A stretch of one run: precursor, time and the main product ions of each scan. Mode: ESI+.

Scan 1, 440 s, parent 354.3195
# mass | I
95.0144 | 11
117.0727 | 12
313.2944 | 29
314.2975 | 12
331.3041 | 100
332.3084 | 25
333.2967 | 9
349.3134 | 13
350.3205 | 10
354.3185 | 72

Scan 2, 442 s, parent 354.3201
# mass | I
93.0395 | 13
95.0142 | 22
113.0787 | 13
131.0892 | 18
313.2982 | 38
331.3027 | 100
332.3064 | 48
333.2967 | 11
349.3094 | 14
354.3195 | 69

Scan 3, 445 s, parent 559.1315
# mass | I
225.0584 | 5
288.0071 | 4
299.0613 | 3
302.0617 | 4
357.0675 | 8
371.0988 | 3
373.0972 | 9
374.0908 | 7
556.4346 | 3
559.1274 | 100

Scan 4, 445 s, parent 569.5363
# mass | I
89.0638 | 5
109.0933 | 4
131.0970 | 7
233.1739 | 4
239.2189 | 4
295.2742 | 4
429.2131 | 6
551.8364 | 5
567.3117 | 4
569.5320 | 100

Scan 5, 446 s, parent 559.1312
# mass | I
225.0564 | 2
227.0434 | 2
299.0664 | 3
301.0520 | 2
357.0699 | 4
372.1130 | 3
373.0949 | 3
373.1239 | 2
374.1098 | 2
559.1312 | 100

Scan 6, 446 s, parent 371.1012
# mass | I
209.0090 | 13
266.9971 | 16
268.9773 | 33
285.0105 | 75
286.0108 | 18
287.0169 | 13
299.0625 | 38
355.0714 | 100
356.0652 | 23
357.0652 | 16

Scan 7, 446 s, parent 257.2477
# mass | I
99.1157 | 6
103.0766 | 7
124.1198 | 6
129.0908 | 6
133.0897 | 8
143.1004 | 8
149.1348 | 7
212.1443 | 7
215.2007 | 8
257.2493 | 100

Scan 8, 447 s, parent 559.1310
# mass | I
223.0667 | 2
225.0606 | 1
227.0464 | 2
301.0589 | 4
357.0679 | 4
371.1006 | 3
372.0957 | 1
373.0967 | 5
374.1040 | 3
559.1312 | 100

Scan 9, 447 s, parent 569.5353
# mass | I
126.1361 | 8
217.0998 | 5
251.1030 | 7
261.9930 | 5
317.2629 | 12
319.2856 | 5
327.2278 | 5
401.7909 | 5
531.1769 | 5
569.5323 | 100

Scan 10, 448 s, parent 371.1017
# mass | I
91.0569 | 15
268.9814 | 13
285.0091 | 31
286.0118 | 27
299.0603 | 26
303.0204 | 12
355.0730 | 100
355.1140 | 13
356.0704 | 20
371.1021 | 18

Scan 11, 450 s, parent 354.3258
# mass | I
75.0245 | 18
77.0034 | 14
95.0165 | 14
99.0614 | 21
117.0727 | 19
313.2929 | 33
331.3032 | 100
332.3101 | 19
333.3062 | 9
349.3142 | 26

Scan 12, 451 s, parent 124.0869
# mass | I
83.0629 | 4
124.0868 | 100

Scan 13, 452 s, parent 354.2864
# mass | I
75.0254 | 6
93.0364 | 7
117.0722 | 10
139.1451 | 5
149.0952 | 5
313.2870 | 16
331.3012 | 100
332.3054 | 17
349.3081 | 13
350.3206 | 6

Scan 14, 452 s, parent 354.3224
# mass | I
75.0249 | 16
77.0042 | 14
95.0151 | 22
131.0891 | 18
147.0860 | 13
313.2943 | 34
331.3039 | 100
332.3055 | 43
349.3152 | 19
354.3176 | 78

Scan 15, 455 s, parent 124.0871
# mass | I
123.7901 | 8
123.9726 | 8
124.0391 | 15
124.0864 | 100
124.2518 | 5
124.3016 | 5
124.3557 | 6

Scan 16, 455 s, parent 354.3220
# mass | I
77.0025 | 7
90.9752 | 6
131.0865 | 16
147.0853 | 12
295.2939 | 8
313.2926 | 28
331.3023 | 100
332.3016 | 14
349.3141 | 9
354.3181 | 65

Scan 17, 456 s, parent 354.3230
# mass | I
75.0248 | 24
77.0049 | 7
117.0708 | 13
131.0865 | 21
215.1911 | 9
312.2939 | 7
313.2876 | 15
331.3034 | 100
332.3034 | 32
354.3184 | 30

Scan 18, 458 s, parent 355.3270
# mass | I
99.0616 | 5
111.1191 | 5
117.0709 | 5
147.0826 | 6
153.1644 | 7
313.2920 | 24
314.2975 | 10
331.3036 | 100
332.3045 | 15
349.3145 | 10

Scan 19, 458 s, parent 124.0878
# mass | I
97.0650 | 7
124.0869 | 100

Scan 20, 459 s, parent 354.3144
# mass | I
77.0045 | 14
95.0167 | 15
99.0642 | 12
131.0877 | 14
310.2991 | 13
313.2936 | 62
331.3031 | 100
332.3096 | 19
349.3080 | 24
350.3063 | 14

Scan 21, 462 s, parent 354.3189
# mass | I
77.0063 | 19
95.0155 | 10
117.0759 | 8
131.0891 | 24
161.1013 | 8
313.2912 | 40
314.2930 | 10
331.3026 | 100
332.3008 | 24
354.3215 | 64

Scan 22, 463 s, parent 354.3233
# mass | I
75.0254 | 7
77.0101 | 7
113.0747 | 6
117.0732 | 7
131.0893 | 9
313.2924 | 29
331.3048 | 100
332.3085 | 20
349.3157 | 10
354.3188 | 52

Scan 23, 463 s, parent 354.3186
# mass | I
75.0245 | 6
77.0034 | 10
107.0510 | 6
113.0782 | 7
117.0720 | 7
313.2948 | 19
331.3021 | 100
332.3051 | 16
349.3125 | 7
354.3190 | 60

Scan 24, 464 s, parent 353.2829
# mass | I
77.0041 | 9
95.0146 | 15
117.0742 | 17
131.0916 | 8
147.0835 | 16
313.2933 | 25
331.3021 | 100
332.3073 | 40
349.3139 | 14
351.1940 | 10

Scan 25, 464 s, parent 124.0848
# mass | I
92.9468 | 7
124.0858 | 100

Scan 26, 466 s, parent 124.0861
# mass | I
83.0602 | 5
124.0873 | 100

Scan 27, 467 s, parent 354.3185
# mass | I
93.0371 | 9
95.0164 | 8
117.0732 | 14
131.0892 | 9
313.2917 | 25
314.2919 | 11
331.3036 | 100
332.3061 | 33
349.3157 | 13
354.3182 | 58

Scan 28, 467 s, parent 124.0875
# mass | I
123.0917 | 19
124.0871 | 100

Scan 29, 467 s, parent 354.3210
# mass | I
77.0047 | 7
95.0163 | 11
145.1041 | 6
295.2792 | 11
313.2879 | 15
331.3038 | 100
332.3029 | 33
333.3230 | 6
349.3160 | 14
354.3206 | 54

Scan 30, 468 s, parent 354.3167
# mass | I
77.0052 | 16
79.0246 | 9
95.0170 | 20
131.0914 | 11
313.2940 | 29
314.2975 | 12
331.3036 | 100
332.3045 | 26
349.3081 | 12
354.3194 | 60

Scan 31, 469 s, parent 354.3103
# mass | I
75.0248 | 6
77.0051 | 6
95.0137 | 10
117.0735 | 9
131.0884 | 18
147.0815 | 8
295.2830 | 6
313.2919 | 20
331.3023 | 100
332.3057 | 16

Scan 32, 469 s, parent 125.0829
# mass | I
84.0553 | 55
115.9566 | 19
125.0858 | 100

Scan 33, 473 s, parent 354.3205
# mass | I
77.0041 | 13
95.0152 | 10
117.0753 | 22
147.0845 | 34
313.2951 | 18
314.2968 | 13
331.3044 | 100
332.3060 | 36
349.3187 | 19
354.3197 | 43

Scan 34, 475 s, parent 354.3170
# mass | I
79.0200 | 17
93.0353 | 13
95.0133 | 12
117.0722 | 18
131.0883 | 21
313.2954 | 18
314.2950 | 16
331.3030 | 100
332.3084 | 25
354.3152 | 28

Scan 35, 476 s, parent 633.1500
# mass | I
85.0635 | 9
137.0963 | 9
169.0587 | 8
226.0309 | 8
356.0700 | 10
357.0734 | 11
373.0989 | 18
505.2082 | 9
625.7607 | 8
633.1475 | 100

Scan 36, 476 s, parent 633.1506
# mass | I
167.0529 | 4
223.0647 | 3
225.0550 | 4
297.0848 | 3
299.0792 | 4
301.0651 | 8
355.0682 | 3
357.0617 | 5
447.1203 | 4
633.1490 | 100

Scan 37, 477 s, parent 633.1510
# mass | I
223.0665 | 3
225.0586 | 3
300.0773 | 2
301.0607 | 2
357.0668 | 2
358.0629 | 2
371.0999 | 5
372.1057 | 4
373.0964 | 9
633.1484 | 100

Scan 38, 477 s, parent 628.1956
# mass | I
223.0638 | 60
225.0418 | 33
285.0092 | 35
297.0826 | 24
299.0629 | 42
355.0706 | 53
371.1017 | 100
372.1044 | 45
373.1012 | 19
445.1230 | 23

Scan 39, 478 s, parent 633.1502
# mass | I
167.0552 | 2
223.0664 | 3
224.0632 | 2
225.0403 | 3
301.0659 | 3
357.0667 | 4
371.1018 | 5
372.1021 | 4
373.1020 | 9
633.1497 | 100

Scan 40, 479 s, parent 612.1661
# mass | I
167.0535 | 29
223.0656 | 37
225.0419 | 38
285.0073 | 37
299.0642 | 32
355.0690 | 88
356.0744 | 33
371.1043 | 100
372.1019 | 57
373.0991 | 25

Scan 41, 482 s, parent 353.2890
# mass | I
75.0248 | 7
77.0036 | 9
95.0157 | 9
117.0751 | 10
131.0882 | 12
313.2852 | 23
331.3044 | 100
332.3076 | 10
351.2089 | 7
353.2865 | 10

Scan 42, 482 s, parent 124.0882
# mass | I
81.0696 | 6
107.0600 | 3
124.0877 | 100

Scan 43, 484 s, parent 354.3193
# mass | I
75.0252 | 20
77.0054 | 23
95.0140 | 18
117.0729 | 21
147.0833 | 12
313.2915 | 14
331.3027 | 100
332.3063 | 31
349.3162 | 12
354.3201 | 62

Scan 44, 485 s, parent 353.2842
# mass | I
117.0723 | 6
131.0893 | 12
147.0816 | 6
295.2820 | 7
313.2941 | 31
331.3043 | 100
332.3041 | 14
349.3150 | 19
350.3155 | 9
353.2883 | 7

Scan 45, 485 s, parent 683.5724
# mass | I
239.9503 | 6
260.2623 | 5
353.2864 | 100
354.2861 | 22
355.2828 | 12
359.7863 | 5
384.3278 | 5
391.3124 | 10
471.8982 | 5
644.6038 | 5

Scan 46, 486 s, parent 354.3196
# mass | I
77.0060 | 7
131.0892 | 13
147.0857 | 7
295.2853 | 8
313.2935 | 33
314.2982 | 9
331.3034 | 100
332.3053 | 41
349.3160 | 14
354.3187 | 77

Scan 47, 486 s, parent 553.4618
# mass | I
100.1135 | 8
414.5073 | 9
449.4203 | 7
460.8388 | 7
550.5742 | 6
550.6353 | 40
551.2078 | 6
551.3882 | 12
551.6354 | 45
553.4600 | 100

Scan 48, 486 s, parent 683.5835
# mass | I
133.9760 | 7
287.2399 | 5
353.2856 | 100
354.2858 | 18
385.3107 | 5
422.2368 | 4
497.2816 | 4
522.9137 | 6
644.6018 | 6
681.5834 | 7

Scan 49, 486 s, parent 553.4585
# mass | I
80.9481 | 6
199.9727 | 8
227.0281 | 9
232.1193 | 11
251.1261 | 7
415.2880 | 7
550.6291 | 48
551.3845 | 7
551.6334 | 33
553.4597 | 100

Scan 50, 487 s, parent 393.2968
# mass | I
113.1225 | 7
159.0877 | 7
161.1320 | 8
194.0884 | 7
221.1500 | 9
346.1924 | 9
347.1841 | 8
360.2998 | 7
391.2035 | 7
393.2995 | 100

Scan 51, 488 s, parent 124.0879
# mass | I
123.0902 | 9
124.0327 | 5
124.0868 | 100

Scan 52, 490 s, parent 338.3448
# mass | I
83.0868 | 17
85.1027 | 9
95.0842 | 9
97.1008 | 11
100.0756 | 10
169.1597 | 8
225.2423 | 8
251.2374 | 13
303.3100 | 9
338.3426 | 100

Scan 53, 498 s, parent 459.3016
# mass | I
235.0517 | 24
236.0566 | 8
291.1130 | 38
291.1460 | 7
292.1201 | 8
347.1779 | 50
403.2429 | 100
404.2432 | 23
457.3473 | 11
459.3071 | 70

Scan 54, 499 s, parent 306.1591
# mass | I
113.0599 | 17
264.9758 | 12
284.7907 | 12
299.9115 | 10
304.2225 | 12
306.1614 | 100

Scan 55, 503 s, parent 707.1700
# mass | I
203.0532 | 8
225.0446 | 8
276.1652 | 7
299.0586 | 6
302.8238 | 8
432.0809 | 9
463.3714 | 8
704.4833 | 6
705.1931 | 6
707.1705 | 100

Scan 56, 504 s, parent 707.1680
# mass | I
223.0723 | 4
225.0475 | 4
285.0050 | 3
299.0642 | 12
355.0723 | 4
359.0253 | 4
371.1060 | 4
372.0978 | 6
373.1024 | 6
707.1664 | 100

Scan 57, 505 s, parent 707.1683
# mass | I
225.0419 | 2
285.0101 | 2
286.0112 | 2
356.0700 | 3
357.0748 | 2
371.1003 | 3
372.1068 | 2
373.1014 | 5
447.1130 | 3
707.1689 | 100

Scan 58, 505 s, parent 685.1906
# mass | I
167.0548 | 36
223.0640 | 32
225.0438 | 42
285.0078 | 40
299.0605 | 48
355.0691 | 100
359.0311 | 44
371.1010 | 74
429.0915 | 82
445.1178 | 30

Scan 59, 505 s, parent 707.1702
# mass | I
223.0631 | 3
225.0436 | 4
285.0099 | 3
299.0641 | 4
355.0731 | 4
371.1021 | 4
372.1051 | 4
373.0994 | 7
447.1242 | 3
707.1683 | 100

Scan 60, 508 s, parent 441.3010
# mass | I
162.9103 | 7
210.0968 | 11
233.1897 | 9
288.8719 | 11
315.1636 | 6
318.0277 | 8
321.7692 | 10
323.1734 | 12
439.2343 | 10
441.2958 | 100
